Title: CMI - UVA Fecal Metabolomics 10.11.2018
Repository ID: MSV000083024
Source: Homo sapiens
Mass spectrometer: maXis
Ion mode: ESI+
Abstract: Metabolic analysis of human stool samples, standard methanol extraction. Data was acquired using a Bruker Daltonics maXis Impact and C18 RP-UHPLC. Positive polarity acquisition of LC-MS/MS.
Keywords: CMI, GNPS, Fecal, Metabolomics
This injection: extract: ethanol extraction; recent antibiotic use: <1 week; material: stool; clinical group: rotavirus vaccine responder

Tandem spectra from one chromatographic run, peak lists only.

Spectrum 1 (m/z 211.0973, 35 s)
# m/z RA
82.0389 0.079
84.9592 0.121
86.0963 0.137
105.0345 0.645
106.0380 0.141
110.9713 0.056
112.0514 0.043
123.0331 0.070
123.0793 0.034
125.0722 0.045
128.9799 0.067
138.1296 0.085
145.9600 0.115
147.9793 0.056
149.0607 1.000
149.0963 0.022
150.0645 0.052
151.0206 0.029
153.0401 0.079
154.0821 0.106
162.0071 0.054
165.0017 0.022
166.1204 0.059
174.0926 0.058
190.9676 0.032
195.1231 0.043

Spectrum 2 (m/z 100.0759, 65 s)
# m/z RA
97.0271 0.047
100.0744 1.000

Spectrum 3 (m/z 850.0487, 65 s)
# m/z RA
95.0099 0.028
116.0326 0.041
132.9973 0.033
176.9882 0.028
212.9124 0.072
218.9588 0.035
232.9175 0.060
245.9359 0.157
246.9275 0.087
297.9354 0.046
299.9450 0.030
319.9372 0.047
352.8041 0.030
356.8800 0.043
451.9492 0.049
471.9709 0.035
522.8622 0.041
563.9705 0.046
564.7796 0.039
583.9571 0.037
655.9755 0.046
675.4286 0.028
675.9847 0.056
693.9818 0.076
808.0031 1.000
809.0038 0.181
811.0214 0.028
850.0543 0.085

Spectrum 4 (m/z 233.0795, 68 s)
# m/z RA
84.9585 0.233
85.9604 0.089
86.0983 0.074
100.9695 0.156
109.1018 0.098
110.9513 0.079
119.9434 0.096
122.0938 0.082
125.9861 0.077
130.0119 0.127
135.9474 0.086
137.0598 0.108
137.0995 0.079
144.9552 0.091
145.9659 0.103
146.9590 0.079
148.9741 0.072
149.9471 0.072
161.0190 0.084
161.9603 0.074
162.9673 0.117
180.9764 0.074
183.0170 0.091
190.0287 0.082
190.9626 0.252
204.0506 0.106
208.9764 0.242
233.0773 1.000

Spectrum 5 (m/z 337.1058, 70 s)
# m/z RA
88.9501 0.039
98.0506 0.030
98.9741 0.021
118.9217 0.029
120.0806 0.125
128.9653 0.029
145.9787 0.021
149.9907 0.035
151.0816 0.035
153.0211 0.025
162.9656 0.047
176.0644 0.044
181.9640 0.021
192.9974 0.030
206.8646 0.021
206.9425 0.030
207.0087 0.025
227.9866 0.040
228.1373 0.026
245.0584 0.026
250.9283 0.028
251.0420 0.030
257.9743 0.026
284.0049 0.031
311.0923 0.030
313.0602 0.021
335.1680 0.022
337.1059 1.000

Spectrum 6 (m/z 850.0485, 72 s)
# m/z RA
108.0226 0.047
133.0011 0.054
162.9803 0.050
165.9428 0.049
182.1097 0.049
188.9317 0.045
197.0838 0.063
212.9181 0.065
226.9204 0.052
227.9248 0.107
228.9083 0.093
237.9422 0.070
237.9734 0.054
245.9367 0.153
269.9221 0.066
297.9384 0.045
299.9293 0.081
357.9493 0.053
409.9517 0.044
445.9867 0.044
533.8931 0.050
565.0920 0.045
675.9800 0.100
690.6182 0.045
807.6727 0.052
808.0028 1.000
808.9970 0.181
810.0163 0.053

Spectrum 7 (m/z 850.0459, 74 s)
# m/z RA
80.9468 0.053
175.9857 0.097
210.9205 0.075
216.9548 0.040
225.9253 0.070
227.9236 0.087
228.9088 0.115
234.9676 0.073
245.9397 0.043
248.9120 0.065
263.9485 0.047
339.9659 0.055
340.0017 0.050
345.0059 0.042
359.9521 0.045
411.9490 0.052
431.9658 0.058
432.9226 0.079
439.7998 0.043
451.9586 0.052
471.9577 0.057
523.9637 0.051
543.9675 0.047
563.9760 0.079
675.9940 0.151
682.4448 0.047
808.0040 1.000
808.9976 0.159

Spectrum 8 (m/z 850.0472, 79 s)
# m/z RA
149.9511 0.049
171.8522 0.060
182.9691 0.042
185.9713 0.042
224.8793 0.048
225.9246 0.051
233.0782 0.093
244.9245 0.043
245.9317 0.069
246.9170 0.098
247.9323 0.043
265.8347 0.042
268.9951 0.044
271.9374 0.046
317.9398 0.051
319.9537 0.059
347.9837 0.063
476.9551 0.045
523.9548 0.042
543.9643 0.049
563.9715 0.048
605.9828 0.042
656.9940 0.043
675.9794 0.222
677.9821 0.055
807.9971 1.000
809.0059 0.218
809.2200 0.048

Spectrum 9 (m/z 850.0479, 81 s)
# m/z RA
95.0114 0.048
155.9804 0.046
161.0338 0.059
167.9421 0.085
182.9715 0.042
200.8732 0.050
204.0227 0.045
227.9273 0.121
232.9427 0.056
235.9787 0.056
237.9734 0.044
245.9382 0.079
246.9186 0.074
247.9339 0.048
248.9186 0.079
274.9521 0.045
307.9562 0.050
313.9812 0.043
319.9344 0.064
320.9123 0.043
477.0042 0.054
583.9698 0.049
647.8712 0.055
675.9634 0.051
703.9209 0.046
808.0004 1.000
809.0037 0.182
850.0470 0.176

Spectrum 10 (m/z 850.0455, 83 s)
# m/z RA
141.9722 0.029
177.9747 0.026
182.9690 0.030
203.9621 0.031
212.9142 0.030
221.9429 0.033
225.9334 0.049
227.9246 0.057
228.9088 0.043
229.9235 0.030
241.9585 0.029
245.9373 0.108
246.9213 0.042
254.0097 0.050
299.9217 0.037
319.9305 0.053
340.9196 0.028
344.9329 0.037
535.9464 0.033
561.9800 0.033
586.9298 0.033
615.5318 0.030
628.0195 0.030
675.9731 0.058
676.9914 0.049
807.9978 1.000
808.9999 0.164
850.0561 0.065

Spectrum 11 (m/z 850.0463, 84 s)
# m/z RA
225.9298 0.030
227.9263 0.084
245.9363 0.072
246.9160 0.034
247.9382 0.031
248.9169 0.044
250.9330 0.030
262.9653 0.030
284.9820 0.031
299.9308 0.104
319.9462 0.030
431.9402 0.053
451.9449 0.030
474.9403 0.039
501.4106 0.039
523.9250 0.056
543.9697 0.030
563.9678 0.083
655.9824 0.060
664.7269 0.030
675.9753 0.109
692.8440 0.030
693.9909 0.068
807.9153 0.072
808.0002 1.000
809.0080 0.219
809.9954 0.058
850.0401 0.082

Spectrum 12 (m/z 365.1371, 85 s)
# m/z RA
115.9371 0.140
119.0804 0.100
126.0493 0.088
131.9040 0.140
139.0538 0.204
147.0012 0.152
149.0632 0.152
149.9853 0.144
153.0480 0.084
153.9205 0.112
163.0262 0.108
173.0302 0.156
180.8849 0.116
203.1347 0.104
209.9505 0.088
214.9992 0.120
222.9312 0.124
235.1157 0.200
237.0383 0.092
239.0088 0.156
241.1073 0.124
244.0544 0.176
247.0430 0.112
252.0227 0.104
273.0032 0.088
287.1584 0.104
306.8486 0.116
365.1399 1.000

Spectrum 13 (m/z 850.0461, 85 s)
# m/z RA
145.9389 0.043
149.9503 0.035
154.9956 0.066
176.0389 0.044
182.9036 0.038
183.9576 0.036
223.8992 0.036
227.9317 0.046
228.9091 0.060
234.9650 0.077
236.9619 0.046
245.8956 0.048
245.9346 0.131
248.9170 0.106
250.9183 0.049
299.9266 0.074
309.9379 0.047
322.9414 0.036
359.9449 0.062
411.9494 0.045
471.9586 0.037
523.9541 0.085
583.9933 0.068
655.9837 0.061
675.9841 0.087
808.0005 1.000
809.0099 0.099
850.0395 0.186

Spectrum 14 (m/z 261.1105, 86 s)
# m/z RA
85.0677 0.146
86.0958 0.081
87.0656 0.085
98.0983 0.076
118.0769 0.079
128.1039 0.095
143.1089 0.079
157.0211 0.102
158.9726 0.079
159.9704 0.125
163.0269 0.092
168.9739 0.081
179.0181 0.118
188.9721 0.092
189.1241 0.104
191.0018 0.102
201.1785 0.109
214.1456 0.390
216.0440 0.088
218.0272 0.120
223.0235 0.083
232.0004 0.102
232.1552 0.134
237.0013 0.104
242.1247 0.111
242.1397 0.125
243.1391 0.259
261.1098 1.000

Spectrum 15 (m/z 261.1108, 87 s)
# m/z RA
85.0290 0.625
93.0690 0.453
122.9478 0.344
135.9496 0.469
136.9494 0.469
140.9894 0.812
141.9579 0.344
145.0728 0.437
158.9295 0.687
159.0264 0.719
160.9152 0.437
160.9487 0.172
174.9875 0.984
175.9046 0.640
181.0365 0.344
196.1326 0.547
196.9433 0.469
205.0369 0.422
214.1239 0.593
220.0104 0.469
220.9988 0.391
237.0280 0.422
242.1416 1.000
243.0172 0.625

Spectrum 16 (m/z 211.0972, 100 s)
# m/z RA
77.0325 0.069
84.9595 0.069
86.0959 0.127
86.9553 0.059
95.0307 0.061
99.0360 0.061
105.0357 0.331
105.0676 0.075
106.0376 0.133
110.9884 0.063
111.0818 0.099
124.9729 0.069
126.9990 0.081
133.9283 0.059
134.9463 0.063
135.0805 0.065
136.9526 0.069
137.0973 0.065
143.9954 0.135
144.9620 0.057
149.0318 0.049
149.0612 1.000
150.0640 0.164
153.0892 0.044
159.0143 0.055
162.0070 0.055
184.9798 0.046
209.0742 0.046

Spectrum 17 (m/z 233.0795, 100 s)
# m/z RA
84.9602 0.154
85.0313 0.038
100.9451 0.025
100.9949 0.029
113.9650 0.056
125.9869 0.083
144.9560 0.080
145.0269 0.076
145.9605 0.024
146.9971 0.027
161.0116 0.031
162.9697 0.164
164.9709 0.024
165.0080 0.027
173.0836 0.054
174.1117 0.025
174.9964 0.025
180.9772 0.029
182.9827 0.025
188.9791 0.026
190.9651 0.112
191.0009 0.039
192.9858 0.041
193.0010 0.040
198.2363 0.031
208.9780 0.048
209.9857 0.030
233.0807 1.000

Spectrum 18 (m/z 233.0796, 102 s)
# m/z RA
84.9598 0.501
85.0272 0.062
100.9878 0.054
102.9686 0.075
115.9852 0.051
117.0039 0.056
120.9774 0.053
125.9859 0.076
128.9841 0.076
131.9795 0.066
143.9959 0.148
144.9608 0.202
146.9694 0.088
146.9924 0.080
151.1092 0.052
155.1098 0.052
157.9511 0.053
162.9713 0.350
163.0307 0.109
163.9749 0.060
172.9910 0.079
180.9773 0.054
190.9653 0.087
192.9622 0.052
193.0006 0.075
207.0486 0.060
208.9726 0.118
233.0807 1.000

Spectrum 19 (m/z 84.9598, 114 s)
# m/z RA
84.9590 1.000

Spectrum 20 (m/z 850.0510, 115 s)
# m/z RA
175.9878 0.037
221.9430 0.037
227.9264 0.106
228.9116 0.075
232.9131 0.049
233.0834 0.070
245.9327 0.048
276.9662 0.033
290.0143 0.032
299.9252 0.047
319.9303 0.077
339.9461 0.055
431.9423 0.041
449.9036 0.036
472.9081 0.047
523.9556 0.073
571.8280 0.039
583.8251 0.035
612.3954 0.034
616.0067 0.035
675.9861 0.046
690.8429 0.035
807.7618 0.044
807.8214 0.038
808.0065 1.000
809.0035 0.212
817.9739 0.033
850.0395 0.055

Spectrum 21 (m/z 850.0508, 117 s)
# m/z RA
154.9919 0.041
164.9609 0.044
172.9215 0.041
183.9357 0.069
212.9174 0.088
227.9258 0.101
247.9356 0.058
263.9443 0.083
299.9112 0.046
303.1199 0.044
308.8712 0.041
308.9272 0.059
315.9419 0.048
319.9341 0.055
356.9978 0.040
382.0208 0.046
385.9513 0.065
431.9308 0.040
451.9580 0.099
523.9562 0.040
543.9504 0.048
615.1445 0.048
622.0207 0.054
675.9758 0.257
807.7260 0.043
808.0026 1.000
809.0089 0.294
850.0385 0.079

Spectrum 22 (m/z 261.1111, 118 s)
# m/z RA
112.9923 0.104
123.1230 0.059
129.0767 0.097
129.9689 0.125
131.0036 0.121
134.9766 0.055
135.9425 0.100
141.9591 0.080
144.8868 0.104
146.9594 0.131
147.0831 0.100
149.0106 0.131
156.1125 0.125
169.0133 0.100
174.9868 0.100
176.9819 0.093
179.0250 0.097
189.0291 0.125
191.1047 0.100
196.1255 0.076
209.1568 0.111
215.0613 0.145
227.1565 0.090
237.0422 0.073
243.1472 0.111
261.1123 1.000

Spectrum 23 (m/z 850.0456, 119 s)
# m/z RA
112.9143 0.038
175.9871 0.054
219.1880 0.037
227.9281 0.081
228.9097 0.080
234.9531 0.036
236.9631 0.047
237.9505 0.047
238.9531 0.040
243.9438 0.033
245.9354 0.143
246.9220 0.072
248.9178 0.053
299.9197 0.068
319.9313 0.035
348.9686 0.038
362.0032 0.047
411.9373 0.054
462.0700 0.033
548.9676 0.042
657.8294 0.039
667.3825 0.033
675.9754 0.087
693.9796 0.043
696.0016 0.037
802.8849 0.036
808.0040 1.000
808.9987 0.104

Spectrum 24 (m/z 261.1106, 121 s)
# m/z RA
85.0163 0.076
85.0287 0.090
86.0958 0.090
108.0526 0.074
113.9668 0.106
118.9436 0.083
124.9905 0.088
141.9564 0.097
149.0125 0.083
157.0170 0.069
165.0406 0.113
168.0697 0.136
171.0160 0.095
178.9445 0.085
179.0002 0.109
184.0615 0.069
191.0223 0.067
193.0034 0.088
194.9456 0.088
203.0920 0.092
205.0237 0.074
211.0181 0.095
214.1395 0.178
239.0387 0.074
242.0998 0.074
243.0193 0.092
245.0118 0.069
261.1138 1.000

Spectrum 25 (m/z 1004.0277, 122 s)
# m/z RA
83.0584 0.081
84.0798 0.233
248.9184 0.052
283.9086 0.064
284.9225 0.052
387.4772 0.052
401.9704 0.066
429.0495 0.049
444.7255 0.054
516.6888 0.062
618.3428 0.054
638.9424 0.056
656.3000 0.096
710.9589 0.086
789.9798 0.076
813.8303 0.054
896.5866 0.057
896.6482 0.057
921.9189 0.061
921.9944 0.103
922.0595 0.066
923.0051 0.076
943.9891 1.000
944.0804 0.061
944.9553 0.078
944.9886 0.113
945.0522 0.069
945.9901 0.052

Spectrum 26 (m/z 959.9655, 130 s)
# m/z RA
188.9626 0.135
210.9187 0.155
227.9194 0.140
249.9180 0.105
258.8733 0.150
261.8672 0.055
298.0077 0.135
337.9027 0.125
406.6995 0.265
425.9197 0.190
447.8328 0.150
533.9368 0.145
534.8816 0.095
575.7922 0.085
730.0015 0.195
755.8379 0.245
775.8188 0.165
796.2524 0.130
796.8825 0.120
807.9954 0.135
816.7292 0.165
908.2425 0.090
908.6388 0.095
921.8969 0.090
922.0400 0.290
955.9171 0.060
956.9814 0.055
957.9955 1.000

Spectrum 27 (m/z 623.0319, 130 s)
# m/z RA
141.0060 0.235
186.9633 0.303
223.9379 0.282
225.9287 0.748
227.9295 0.679
228.9103 0.696
229.9236 0.333
241.9434 0.372
243.9417 0.308
245.9360 0.444
246.9270 0.355
247.9377 0.295
274.9356 0.423
285.9519 0.367
288.9357 0.389
289.9411 0.380
290.9298 0.243
331.9602 0.329
351.9674 0.376
393.9694 0.496
413.9815 0.372
416.9652 0.342
455.9918 0.432
475.9975 0.402
477.9839 1.000
540.0032 0.389
558.0169 0.295
623.0261 0.645

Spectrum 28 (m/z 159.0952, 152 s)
# m/z RA
84.9952 0.047
91.0580 0.183
95.0143 0.051
95.0853 0.050
97.0641 0.183
97.9690 0.109
100.0826 0.053
112.0747 0.061
112.1158 0.059
113.0355 0.053
113.0575 0.051
113.9620 0.059
114.9543 0.070
115.9456 0.045
115.9697 0.064
116.0569 0.048
116.9718 0.061
117.0573 0.275
123.0788 0.048
130.0638 0.112
131.0721 0.126
132.0531 0.045
132.0819 0.687
137.0620 0.059
141.0925 0.395
142.0664 0.147
148.9887 0.053
159.0916 1.000

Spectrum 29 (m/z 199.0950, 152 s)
# m/z RA
81.0718 0.074
95.0475 0.124
97.9643 0.087
107.0872 0.087
107.9968 0.124
109.0663 0.087
111.1186 0.071
115.0234 0.164
119.0508 0.093
123.0183 0.061
123.0420 0.082
125.1001 0.138
135.9455 0.071
136.0744 0.066
138.0251 0.132
139.0039 0.111
147.0427 0.101
147.0787 0.061
150.9704 0.108
157.9751 0.082
164.8484 0.130
175.0030 0.103
177.0280 0.063
181.0776 0.071
182.0099 0.061
182.0977 0.079
182.9569 0.085
199.0963 1.000

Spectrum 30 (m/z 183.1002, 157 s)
# m/z RA
82.0637 0.119
84.9576 0.141
85.0645 0.107
89.9410 0.122
90.9478 0.166
97.9682 0.288
97.9906 0.141
98.9696 0.119
100.0150 0.157
100.9313 0.094
111.9663 0.085
114.9353 0.088
131.0358 0.138
131.9729 0.078
132.9746 0.078
133.0445 0.110
139.0043 0.085
140.1059 0.129
140.9462 0.094
141.9604 0.204
147.0952 0.100
148.9920 0.132
159.9700 0.793
160.1258 0.132
165.1395 0.081
167.1028 0.075
177.9751 0.107
183.1009 1.000

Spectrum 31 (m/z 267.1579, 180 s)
# m/z RA
83.0848 0.047
85.0311 0.049
93.0705 0.116
95.0496 0.058
98.0701 0.042
101.0609 0.059
107.0878 0.053
109.0502 0.045
112.0872 0.043
119.0185 0.060
121.0647 0.069
123.0826 0.053
133.0649 0.052
139.1112 0.048
146.9908 0.042
157.0861 0.042
163.0752 0.041
167.1066 0.062
177.1141 0.049
189.0422 0.072
198.9884 0.047
220.1302 0.054
227.0621 0.064
249.2043 0.087
250.1462 0.090
263.0826 0.049
265.1400 0.041
267.1593 1.000

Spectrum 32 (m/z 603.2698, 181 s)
# m/z RA
123.0413 0.074
125.0583 0.031
149.0964 0.032
151.0405 0.054
153.0222 0.063
171.0341 0.048
181.0480 0.057
183.0378 0.044
189.0445 0.053
191.0393 0.052
209.0489 0.194
211.0317 0.033
227.0601 0.168
245.0720 0.348
246.0745 0.061
263.0819 0.288
264.0854 0.042
265.0999 0.043
281.0991 0.031
303.1269 0.031
307.1164 0.029
313.0945 0.033
415.1660 1.000
416.1666 0.225
417.1721 0.032
433.1709 0.049
600.3085 0.049
601.3630 0.032

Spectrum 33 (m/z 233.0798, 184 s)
# m/z RA
84.9604 0.070
85.0168 0.050
111.0410 0.052
114.0342 0.066
116.0331 0.063
118.0788 0.056
122.0590 0.047
125.1007 0.055
134.0145 0.061
137.1360 0.048
141.0499 0.052
153.9410 0.057
167.0175 0.062
178.9975 0.051
189.1315 0.050
192.1511 0.048
193.0940 0.060
197.0134 0.050
201.0908 0.063
204.1174 0.055
204.1418 0.119
209.0597 0.065
211.0862 0.057
213.1190 0.051
214.0746 0.066
219.0443 0.048
219.0645 0.060
233.0794 1.000

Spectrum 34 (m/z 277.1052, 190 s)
# m/z RA
78.0369 0.032
95.0848 0.024
99.0434 0.037
103.0514 0.025
105.0353 0.030
113.0556 0.037
115.0758 0.025
124.0867 0.038
130.0702 0.039
131.0537 0.030
132.0910 0.028
139.0749 0.024
153.1285 0.052
193.0919 0.044
193.1212 0.025
195.1024 0.029
198.0540 0.026
202.0655 0.030
203.0541 0.031
232.1734 0.042
235.0894 0.049
249.0708 0.028
251.0912 0.026
251.1747 0.029
260.1306 0.026
260.2048 0.058
262.2061 0.025
277.1065 1.000

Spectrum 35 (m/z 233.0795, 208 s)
# m/z RA
81.0684 0.042
83.0869 0.055
84.9613 0.050
95.0524 0.056
105.0471 0.053
105.0676 0.061
123.0016 0.064
125.0753 0.048
129.0208 0.058
135.0793 0.041
152.9520 0.061
165.9918 0.031
174.1384 0.039
180.1377 0.041
185.1032 0.083
193.0068 0.047
202.8689 0.048
208.9734 0.051
209.0862 0.037
210.0958 0.081
212.0972 0.051
221.0517 0.056
221.0908 0.070
224.1116 0.075
233.0811 1.000

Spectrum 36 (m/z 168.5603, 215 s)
# m/z RA
84.9585 0.064
93.0731 0.081
100.9663 0.043
105.0336 1.000
105.0562 0.066
106.0357 0.143
107.0397 0.066
109.0333 0.059
110.9760 0.115
112.9928 0.125
115.0089 0.072
131.0008 0.072
133.0166 0.134
141.0594 0.064
146.9733 0.121
146.9953 0.045
148.0601 0.062
148.9908 0.066
151.0818 0.109
153.0917 0.059
155.0113 0.066
156.0047 0.072
157.0532 0.125
166.0576 0.255

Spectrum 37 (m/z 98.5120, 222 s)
# m/z RA
77.9993 0.313
87.0022 0.364
88.0216 0.444
94.0260 0.111
96.0103 1.000

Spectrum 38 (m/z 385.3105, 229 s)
# m/z RA
79.0533 0.113
81.0680 0.152
93.0693 0.162
95.0864 0.160
107.0856 0.184
109.1017 0.251
113.0979 0.103
119.0850 0.206
121.1009 0.123
129.0938 0.160
130.0737 0.096
133.1008 0.122
135.1190 0.104
145.1028 0.154
147.1193 0.101
157.0995 0.099
159.1163 0.110
161.1345 0.192
183.1113 0.106
187.1477 0.125
199.1483 0.109
213.1636 0.143
215.1809 0.184
227.1823 0.135
281.2300 0.122
367.3014 0.215
383.2081 0.108
385.3138 1.000

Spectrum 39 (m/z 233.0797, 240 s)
# m/z RA
77.0394 0.123
84.9603 0.139
85.1037 0.100
98.1041 0.104
98.9750 0.117
105.0353 0.408
125.9859 0.123
127.9837 0.097
130.0620 0.113
134.1003 0.091
157.0518 0.133
159.0703 0.120
160.9882 0.097
161.0127 0.113
165.0020 0.091
166.0784 0.104
167.9576 0.081
168.8533 0.078
169.0943 0.120
173.1189 0.094
183.0125 0.120
189.1673 0.084
190.9217 0.097
209.0284 0.191
212.0069 0.149
221.0171 0.129
230.8764 0.117
233.0772 1.000

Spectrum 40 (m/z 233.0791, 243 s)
# m/z RA
83.0463 0.075
100.9669 0.115
116.9865 0.056
119.0873 0.051
121.0642 0.077
122.0697 0.048
129.9881 0.048
133.1005 0.109
137.0326 0.056
149.0122 0.077
160.9884 0.064
163.0634 0.117
166.9820 0.067
167.0065 0.096
171.0440 0.083
181.0522 0.048
191.1420 0.061
215.1383 0.088
233.0828 1.000

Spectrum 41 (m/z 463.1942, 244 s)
# m/z RA
77.0385 0.037
81.0684 0.043
105.0701 0.043
109.0656 0.056
121.0674 0.054
137.0564 0.036
163.0818 0.035
181.0183 0.040
189.1400 0.039
196.8616 0.035
213.0390 0.039
216.1475 0.049
227.1328 0.052
233.0800 0.044
245.1312 0.038
256.1679 0.065
257.0529 0.038
259.1450 0.038
276.1951 0.108
347.1095 0.068
349.0746 0.052
437.0743 0.039
443.2444 0.041
445.1393 0.042
460.3000 0.037
460.3572 0.051
461.2123 0.067
463.1959 1.000

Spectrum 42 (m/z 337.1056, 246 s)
# m/z RA
95.0483 0.040
97.0615 0.093
103.0553 0.041
105.0690 0.067
108.9182 0.043
110.0571 0.061
125.0276 0.057
125.0801 0.042
133.0983 0.044
137.1196 0.044
148.0713 0.041
149.0599 0.047
153.0913 0.040
160.1103 0.050
168.1413 0.126
176.0717 0.083
176.1525 0.040
179.1074 0.037
191.1419 0.050
203.1823 0.039
205.1543 0.043
207.1008 0.047
209.1188 0.051
273.1885 0.039
277.0961 0.045
335.1840 0.072
335.2222 0.153
337.1068 1.000

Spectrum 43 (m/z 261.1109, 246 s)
# m/z RA
93.0731 0.071
98.9756 0.063
103.0747 0.089
121.0640 0.100
121.1028 0.074
123.1152 0.203
132.8873 0.053
139.0715 0.113
141.0832 0.113
145.0894 0.053
145.0975 0.076
150.0198 0.124
163.0439 0.111
166.0640 0.105
166.9816 0.076
174.0418 0.034
177.0900 0.129
190.1430 0.071
193.0025 0.076
195.9467 0.095
205.0117 0.105
227.1274 0.076
238.0219 0.084
250.0433 0.047
261.1126 1.000

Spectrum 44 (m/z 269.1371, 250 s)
# m/z RA
95.0824 0.040
101.0400 0.040
109.1047 0.054
113.0545 0.035
115.9641 0.044
116.9521 0.042
119.0898 0.046
120.0112 0.046
123.0789 0.036
127.1132 0.049
129.0574 0.035
131.0866 0.036
153.0260 0.037
165.0050 0.034
177.1308 0.043
179.1430 0.043
181.1604 0.056
182.0714 0.037
203.0557 0.043
209.1224 0.043
219.0508 0.042
222.1795 0.049
227.1103 0.053
228.9924 0.036
231.0594 0.041
251.1624 0.041
260.1306 0.043
269.1386 1.000

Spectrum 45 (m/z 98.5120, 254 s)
# m/z RA
87.0041 0.480
88.0173 0.179
88.1028 0.089
96.0091 1.000

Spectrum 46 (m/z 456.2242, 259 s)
# m/z RA
81.0667 0.071
83.0480 0.068
85.0285 0.105
86.0961 0.048
102.9672 0.063
107.0471 0.043
119.0895 0.065
125.0398 0.057
125.0953 0.048
130.0848 0.058
131.0807 0.048
148.1192 0.043
149.0668 0.049
151.1508 0.044
161.1345 0.047
163.0825 0.046
167.0391 0.052
170.1047 0.064
187.1496 0.052
188.1524 0.046
231.1561 0.051
233.0933 0.045
261.9412 0.045
319.2030 0.044
325.1185 0.048
401.2763 0.044
419.3339 0.058
456.2224 1.000

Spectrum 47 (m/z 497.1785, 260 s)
# m/z RA
80.0238 0.045
84.0828 0.047
98.9603 0.042
105.0737 0.051
113.0983 0.042
131.0934 0.045
133.1016 0.088
135.0823 0.125
141.0981 0.053
161.1299 0.042
173.1331 0.064
179.1876 0.054
191.1422 0.065
233.0806 0.086
261.1131 0.060
283.1738 0.067
290.1813 0.064
318.7371 0.049
359.0555 0.051
417.1686 0.047
459.2433 0.049
459.3557 0.041
481.3303 0.042
482.3684 0.051
494.3111 0.065
495.2977 0.065
495.3320 0.061
497.1834 1.000

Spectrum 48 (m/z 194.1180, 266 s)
# m/z RA
79.0537 0.116
91.0515 0.106
131.9737 0.174
135.0430 0.228
137.0543 0.154
149.0666 0.135
159.0808 0.100
164.9864 0.058
167.0782 0.116
171.0278 0.096
172.0164 0.080
176.0425 0.093
194.1203 1.000

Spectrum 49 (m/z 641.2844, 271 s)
# m/z RA
80.9484 0.232
121.0651 0.174
121.1015 0.266
128.0627 0.321
138.1270 0.170
141.1236 0.182
143.1076 0.185
149.0616 0.235
171.0465 0.174
190.1255 0.212
227.1288 0.317
245.0703 0.347
263.0779 0.475
277.2242 0.178
283.0793 0.182
301.0996 0.197
313.1878 0.201
319.1221 0.317
344.1712 0.201
355.2723 0.193
369.1972 0.193
414.2415 0.290
454.7787 0.170
489.3193 0.220
515.2485 0.201
605.3273 0.189
639.3474 0.262
641.2851 1.000

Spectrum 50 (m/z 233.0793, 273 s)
# m/z RA
91.0547 0.080
93.0723 0.133
100.9562 0.100
105.0668 0.047
110.9750 0.160
122.0744 0.100
126.9212 0.090
139.0058 0.077
155.0681 0.123
156.0830 0.150
173.1147 0.093
173.1322 0.060
189.0467 0.103
194.0453 0.083
198.9282 0.123
200.9770 0.120
202.1054 0.107
203.1126 0.103
215.0254 0.107
233.0776 1.000

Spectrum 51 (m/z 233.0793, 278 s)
# m/z RA
84.9581 0.117
105.0304 0.096
127.0054 0.051
149.9603 0.087
162.0099 0.123
173.1154 0.120
190.1074 0.099
191.0446 0.108
193.0158 0.120
198.1082 0.135
214.0926 0.075
218.0849 0.078
221.0676 0.078
233.0811 1.000
